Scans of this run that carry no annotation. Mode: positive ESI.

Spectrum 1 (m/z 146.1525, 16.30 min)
mass 58.0687 | I 0.05
mass 72.0786 | I 0.05
mass 86.0935 | I 0.14
mass 86.0975 | I 0.19
mass 86.1001 | I 0.14
mass 87.0519 | I 0.05
mass 90.0995 | I 0.05
mass 100.1105 | I 0.19
mass 104.1050 | I 0.09
mass 146.1517 | I 1.00

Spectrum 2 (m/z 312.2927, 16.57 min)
mass 59.0609 | I 0.07
mass 97.0993 | I 0.07
mass 245.2167 | I 0.07
mass 252.1010 | I 0.07
mass 263.2269 | I 0.07
mass 263.2338 | I 0.12
mass 263.2384 | I 0.26
mass 295.2138 | I 0.07
mass 295.2550 | I 0.15
mass 312.2917 | I 1.00

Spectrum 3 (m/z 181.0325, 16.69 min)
mass 122.9673 | I 0.39
mass 122.9705 | I 0.44
mass 139.9970 | I 0.87
mass 140.0003 | I 0.52
mass 163.9667 | I 0.35
mass 163.9938 | I 0.26
mass 163.9992 | I 0.31
mass 181.0318 | I 1.00

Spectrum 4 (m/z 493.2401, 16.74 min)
mass 435.1654 | I 0.09
mass 435.2332 | I 0.09
mass 435.2509 | I 0.45
mass 435.2627 | I 1.00
mass 435.2686 | I 0.86
mass 435.2774 | I 0.36
mass 493.2402 | I 0.18

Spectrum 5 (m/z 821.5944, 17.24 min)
mass 821.5638 | I 0.50
mass 821.5800 | I 0.55
mass 821.5922 | I 0.66
mass 821.6043 | I 1.00
mass 821.6124 | I 0.55
mass 821.6205 | I 0.55
mass 821.6448 | I 0.28
mass 821.6974 | I 0.34
mass 821.7217 | I 0.50
mass 821.7501 | I 0.28

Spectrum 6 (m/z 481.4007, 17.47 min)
mass 423.2340 | I 0.08
mass 481.3936 | I 0.54
mass 481.3997 | I 0.67
mass 481.4059 | I 1.00

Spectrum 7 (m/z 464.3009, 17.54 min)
mass 431.0751 | I 0.19
mass 431.0898 | I 0.25
mass 447.1063 | I 0.67
mass 447.1153 | I 0.74
mass 447.1242 | I 0.51
mass 447.1302 | I 0.48
mass 447.4021 | I 0.19
mass 464.3005 | I 1.00

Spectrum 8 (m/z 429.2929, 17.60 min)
mass 59.0689 | I 0.51
mass 371.1552 | I 0.33
mass 429.2873 | I 1.00
mass 429.2961 | I 0.67

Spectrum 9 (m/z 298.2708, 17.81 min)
mass 240.0543 | I 0.27
mass 248.2378 | I 0.27
mass 248.2423 | I 0.46
mass 248.2489 | I 0.36
mass 266.2437 | I 0.36
mass 266.2530 | I 0.64
mass 266.2622 | I 0.46
mass 298.2715 | I 1.00

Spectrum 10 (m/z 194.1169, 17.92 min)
mass 58.0741 | I 0.05
mass 59.0515 | I 0.05
mass 59.0765 | I 0.05
mass 104.0719 | I 0.05
mass 116.9605 | I 0.05
mass 135.0400 | I 0.17
mass 135.0432 | I 0.22
mass 135.0465 | I 0.11
mass 194.1129 | I 1.00
mass 194.1188 | I 0.72

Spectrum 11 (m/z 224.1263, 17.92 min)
mass 58.0655 | I 0.04
mass 74.0995 | I 0.04
mass 94.9056 | I 0.04
mass 110.0194 | I 0.04
mass 121.0588 | I 0.04
mass 121.0868 | I 0.04
mass 150.0255 | I 0.07
mass 165.0560 | I 0.15
mass 207.1536 | I 0.07
mass 224.1283 | I 1.00

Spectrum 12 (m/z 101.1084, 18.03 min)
mass 55.0565 | I 0.05
mass 55.0701 | I 0.05
mass 59.0505 | I 0.05
mass 59.0657 | I 0.33
mass 60.0459 | I 0.05
mass 60.0535 | I 0.05
mass 60.0733 | I 0.05
mass 82.9992 | I 0.05
mass 101.1068 | I 1.00
mass 101.1110 | I 0.78

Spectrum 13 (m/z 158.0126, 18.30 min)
mass 54.9860 | I 0.05
mass 54.9912 | I 0.11
mass 98.9684 | I 0.17
mass 98.9726 | I 0.55
mass 98.9768 | I 0.83
mass 158.0131 | I 1.00

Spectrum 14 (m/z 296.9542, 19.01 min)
mass 69.0745 | I 0.34
mass 121.1053 | I 0.22
mass 135.1137 | I 0.34
mass 149.1302 | I 0.22
mass 181.1631 | I 0.22
mass 247.2392 | I 1.00
mass 252.8873 | I 0.34
mass 265.2462 | I 1.00
mass 265.2532 | I 0.66
mass 265.2601 | I 0.55

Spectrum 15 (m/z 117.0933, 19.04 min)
mass 54.9854 | I 0.32
mass 59.0485 | I 0.32
mass 59.0582 | I 0.65
mass 72.0501 | I 0.32
mass 74.0960 | I 0.32
mass 74.0984 | I 0.65
mass 74.1021 | I 1.00
mass 75.1003 | I 0.65
mass 75.1028 | I 1.00
mass 98.9703 | I 0.65

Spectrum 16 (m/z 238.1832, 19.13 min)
mass 84.0785 | I 0.35
mass 84.0824 | I 0.50
mass 84.0863 | I 0.50
mass 136.9163 | I 0.35
mass 154.0950 | I 0.35
mass 179.0790 | I 0.35
mass 196.1020 | I 0.70
mass 196.1455 | I 0.50
mass 196.9239 | I 0.85
mass 238.1838 | I 1.00

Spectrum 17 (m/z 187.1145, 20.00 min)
mass 55.0617 | I 0.20
mass 60.0842 | I 0.20
mass 97.9942 | I 0.20
mass 104.9935 | I 0.39
mass 127.0875 | I 0.20
mass 128.0913 | I 0.20
mass 145.0997 | I 0.61
mass 145.9178 | I 0.39
mass 187.1179 | I 1.00

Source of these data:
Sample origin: Homo sapiens
Preparation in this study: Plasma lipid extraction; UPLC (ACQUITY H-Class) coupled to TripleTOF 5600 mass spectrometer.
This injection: material: plasma; clinical group: healthy control
Dataset: Comparable plasma lipid changes in patients with high-grade cervical intraepithelial neoplasia and patients with cervical cancer
Tags: Cervical cancer, Lipid metabolism
MassIVE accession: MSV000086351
